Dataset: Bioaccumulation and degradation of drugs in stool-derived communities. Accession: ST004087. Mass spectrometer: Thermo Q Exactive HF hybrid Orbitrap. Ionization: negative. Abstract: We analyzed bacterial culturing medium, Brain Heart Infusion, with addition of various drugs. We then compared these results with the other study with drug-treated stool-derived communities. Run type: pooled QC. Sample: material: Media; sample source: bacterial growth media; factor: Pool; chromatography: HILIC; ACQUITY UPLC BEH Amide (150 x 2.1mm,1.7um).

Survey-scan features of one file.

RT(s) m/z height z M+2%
171 308.099 6.0e5 - -
171 193.035 5.5e5 - -
171 324.168 3.1e5 - -
171 574.213 2.7e5 - -
171 343.235 2.6e5 - -
171 444.210 2.5e5 - -
171 201.124 1.6e5 - -
171 523.325 1.0e6 1 -
171 315.204 8.0e5 1 -
171 171.006 7.7e5 - -
171 276.120 6.8e5 - -
171 293.049 4.5e5 - -
171 385.173 3.8e5 - -
171 329.220 3.7e5 - -
171 215.033 2.8e5 - -
171 423.153 2.3e5 - -
171 313.152 2.0e5 - -
171 201.135 1.6e5 - -
171 113.006 1.6e5 - -
171 386.241 1.3e5 - -
172 190.974 1.5e6 - -
172 210.991 1.2e6 - -
172 545.184 1.1e6 1 -
172 547.227 9.2e5 2 -
172 559.199 5.4e5 - -
172 511.098 5.0e5 - -
172 701.274 4.9e5 - -
172 415.231 4.2e5 - -
172 235.076 4.0e5 - -
172 473.163 3.8e5 - -
172 601.212 3.2e5 - -
172 415.184 2.6e5 - -
172 537.168 2.5e5 - -
172 446.152 2.2e5 - -
172 367.136 2.1e5 - -
172 504.232 2.0e5 - -
172 341.109 1.2e6 1 -
172 589.211 9.9e5 - -
172 377.086 9.4e5 - -
172 729.232 6.6e5 - -
172 722.301 6.2e5 1 -
172 431.104 5.9e5 - -
172 598.285 5.1e5 - -
172 459.045 5.0e5 - -
172 96.778 4.7e5 - -
172 96.780 3.5e5 - -
172 379.082 3.3e5 - -
172 122.072 2.4e5 - -
172 533.137 2.2e5 - -
172 745.301 2.2e5 - -
172 600.299 2.2e5 - -
172 168.042 2.0e5 - -
172 311.038 1.9e5 - -
172 166.062 1.8e5 - -
172 358.173 1.6e5 - -
172 129.936 1.3e5 - -
172 475.131 1.3e5 - -
173 558.216 7.9e5 - -
173 354.179 6.9e5 1 -
173 228.064 5.8e5 - -
173 250.093 4.7e5 - -
173 373.192 3.9e5 - -
173 414.200 3.1e5 - -
173 401.168 2.8e5 - -
173 167.997 2.7e5 - -
173 557.258 1.9e5 - -
173 166.965 1.9e5 - -
173 416.252 1.6e5 - -
173 403.184 1.2e6 - -
173 547.200 1.1e6 - -
173 433.194 8.7e5 - -
173 323.029 7.6e5 - -
173 304.115 6.0e5 - -
173 419.179 4.8e5 - -
173 329.147 4.3e5 - -
173 276.139 3.0e5 - -
173 587.268 2.7e5 - -
173 487.217 2.7e5 - -
173 373.221 2.6e5 - -
173 396.189 2.0e5 - -
173 665.145 1.9e5 - -
173 187.108 1.6e5 - -
173 422.178 1.5e5 - -
173 412.257 1.4e5 - -
173 178.072 5.4e5 - -
173 473.091 5.4e5 - -
173 544.227 5.2e5 - -
173 460.205 3.7e5 - -
173 343.162 2.4e5 - -
173 447.174 2.3e5 - -
173 375.152 2.1e5 - -
173 273.121 1.5e5 - -
173 190.928 1.3e5 - -
174 253.131 7.3e5 - -
174 246.109 6.6e5 - -
174 677.338 4.5e5 - -
174 405.071 3.1e5 - -
174 236.023 3.0e5 - -
174 190.279 2.9e5 - -
174 191.764 2.7e5 - -
174 329.194 2.4e5 - -
174 400.232 1.7e5 - -
174 161.056 1.1e6 - -
174 115.003 1.0e6 - -
174 114.019 5.3e5 - -
174 537.063 5.1e5 - -
174 133.027 4.2e5 - -
174 185.056 4.0e5 - -
174 371.157 3.7e5 - -
174 373.065 2.9e5 - -
174 301.044 2.7e5 - -
174 198.991 2.5e5 - -
174 543.242 2.1e5 - -
174 310.152 2.1e5 - -
174 132.457 1.8e5 - -
175 189.051 4.8e5 - -
175 257.126 3.9e5 - -
175 420.236 2.2e5 - -
175 355.102 2.1e5 - -
175 443.191 2.0e5 - -
175 259.034 1.9e5 - -
175 629.261 1.7e5 - -
175 370.150 1.6e5 - -
175 322.045 1.2e6 - -
175 483.294 1.0e6 1 -
175 196.950 1.0e6 - -
175 202.083 6.1e5 - -
175 308.162 5.4e5 - -
175 294.928 5.2e5 - -
175 342.144 5.1e5 - -
175 158.925 4.6e5 - -
175 210.962 4.6e5 - -
175 581.271 4.5e5 - -
175 257.114 4.3e5 - -
175 420.022 4.1e5 - -
175 178.940 3.9e5 - -
175 559.238 3.9e5 - -
175 264.147 3.9e5 - -
175 443.632 3.6e5 - -
175 164.956 3.3e5 - -
175 197.895 3.3e5 - -
175 331.055 2.9e5 - -
175 178.884 2.8e5 - -
175 97.238 2.4e5 - -
175 272.089 2.4e5 - -
175 96.701 2.3e5 - -
175 238.003 2.2e5 - -
175 315.131 1.5e5 - -
175 303.131 6.4e5 - -
175 401.108 3.9e5 - -
175 301.188 3.8e5 - -
175 376.136 3.6e5 - -
175 216.928 3.0e5 - -
175 251.115 2.6e5 - -
175 406.076 2.1e5 - -
175 203.019 1.9e5 - -
176 318.131 3.7e5 - -
176 88.987 2.1e5 - -
176 372.081 1.8e5 - -
176 412.113 1.7e5 - -
176 190.973 1.5e6 - -
176 274.105 1.1e6 1 -
176 369.058 9.3e5 - -
176 300.049 5.0e5 - -
176 433.158 4.4e5 - -
176 330.071 2.5e5 - -
176 297.083 2.4e5 - -
176 332.110 1.7e5 - -
177 543.170 6.4e5 - -
177 673.269 5.6e5 1 -
177 444.247 4.8e5 1 -
177 423.163 3.7e5 - -
177 404.131 3.1e5 - -
177 383.059 2.7e5 - -
177 262.105 2.6e5 - -
177 308.099 1.4e6 - -
177 246.073 1.4e6 - -
177 469.278 1.3e6 1 -
177 393.222 1.3e6 - -
177 174.101 1.2e6 1 -
177 188.067 1.2e6 - -
177 259.105 1.1e6 - -
177 567.334 8.4e5 - -
177 156.077 8.2e5 - -
177 266.088 7.7e5 - -
177 619.305 7.4e5 - -
177 180.148 7.0e5 - -
177 155.059 7.0e5 - -
177 195.051 5.6e5 - -
177 236.077 5.3e5 - -
177 93.045 4.6e5 - -
177 420.174 4.6e5 - -
177 268.055 4.4e5 - -
177 505.179 3.8e5 1 -
177 673.318 2.9e5 - -
177 293.099 2.8e5 - -
177 317.110 2.8e5 - -
177 307.115 2.5e5 - -
177 379.136 2.5e5 - -
177 375.152 2.3e5 - -
